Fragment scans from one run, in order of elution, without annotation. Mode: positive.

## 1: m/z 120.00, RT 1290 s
> 112.099 167
> 100.079 538
> 98.987 299
> 95.053 145
> 91.059 176
> 79.059 206
> 69.070 213
> 67.054 186
> 65.039 722
> 59.073 157
> 59.049 1000
> 58.065 224
> 58.029 240
> 55.055 286

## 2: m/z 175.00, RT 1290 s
> 163.039 286
> 149.023 698
> 138.993 435
> 121.028 339
> 113.034 322
> 105.035 242
> 95.053 270
> 91.059 223
> 79.059 960
> 70.029 218
> 65.039 1000
> 62.929 368
> 53.039 216
> 51.023 241

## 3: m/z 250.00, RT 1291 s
> 245.096 93
> 244.093 943
> 226.082 65
> 201.070 41
> 200.066 626
> 183.060 32
> 182.056 483
> 156.040 86
> 149.023 38
> 114.038 45
> 113.034 1000
> 70.029 289
> 69.992 736

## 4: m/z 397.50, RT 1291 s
> 284.085 574
> 244.093 594
> 149.023 423
> 133.086 460
> 132.003 1000
> 113.034 433
> 107.050 514
> 89.066 540
> 80.955 697
> 71.086 705
> 69.070 383
> 59.061 948
> 57.070 790
> 55.054 410

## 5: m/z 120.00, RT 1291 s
> 112.099 129
> 100.079 465
> 98.987 240
> 91.059 178
> 79.059 169
> 69.070 201
> 67.054 174
> 65.039 620
> 62.929 185
> 59.073 149
> 59.049 1000
> 58.065 205
> 58.029 215
> 55.054 260

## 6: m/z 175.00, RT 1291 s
> 163.039 303
> 149.023 805
> 138.993 396
> 121.028 381
> 113.034 376
> 105.046 226
> 105.035 255
> 95.053 273
> 91.059 257
> 79.059 1000
> 70.029 239
> 65.039 994
> 62.929 294
> 51.023 257

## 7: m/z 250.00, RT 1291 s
> 245.096 99
> 244.092 982
> 226.082 69
> 201.070 45
> 200.066 633
> 183.060 37
> 182.056 504
> 156.040 83
> 149.023 59
> 114.038 44
> 113.034 1000
> 70.029 305
> 69.992 738

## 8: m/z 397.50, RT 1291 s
> 284.085 506
> 244.093 538
> 193.013 336
> 149.023 404
> 133.086 468
> 132.003 949
> 113.035 414
> 107.050 493
> 98.987 353
> 89.066 533
> 80.955 644
> 71.086 840
> 59.061 1000
> 57.070 812

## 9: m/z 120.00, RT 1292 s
> 112.099 200
> 100.079 507
> 98.987 336
> 91.059 186
> 79.059 218
> 69.070 238
> 67.054 197
> 65.039 955
> 62.929 199
> 59.073 168
> 59.049 1000
> 58.065 267
> 58.029 224
> 55.055 307

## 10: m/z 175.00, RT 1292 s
> 163.039 270
> 149.023 721
> 138.993 450
> 121.028 344
> 113.034 322
> 105.046 211
> 105.035 228
> 95.053 266
> 91.059 221
> 79.059 1000
> 65.039 993
> 62.929 334
> 53.039 216
> 51.023 221

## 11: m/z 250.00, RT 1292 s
> 245.096 96
> 244.093 979
> 226.082 70
> 201.070 42
> 200.066 648
> 183.060 37
> 182.056 495
> 156.040 83
> 149.023 42
> 114.038 44
> 113.034 1000
> 70.029 315
> 69.992 818

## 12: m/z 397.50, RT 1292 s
> 284.085 573
> 244.093 591
> 149.023 446
> 133.086 438
> 132.003 1000
> 113.035 437
> 107.050 549
> 98.988 432
> 89.066 527
> 80.955 672
> 71.086 807
> 59.061 943
> 57.070 879
> 55.055 399

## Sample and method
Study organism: Air samples (PM2.5)
Mass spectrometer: Q Exactive HF-X
Material: PM2.5 air particulate
Extract: water (water-soluble organic compounds)
Project: MCOH LC-Orbitrap HRMS ESI+ WSOC Dataset
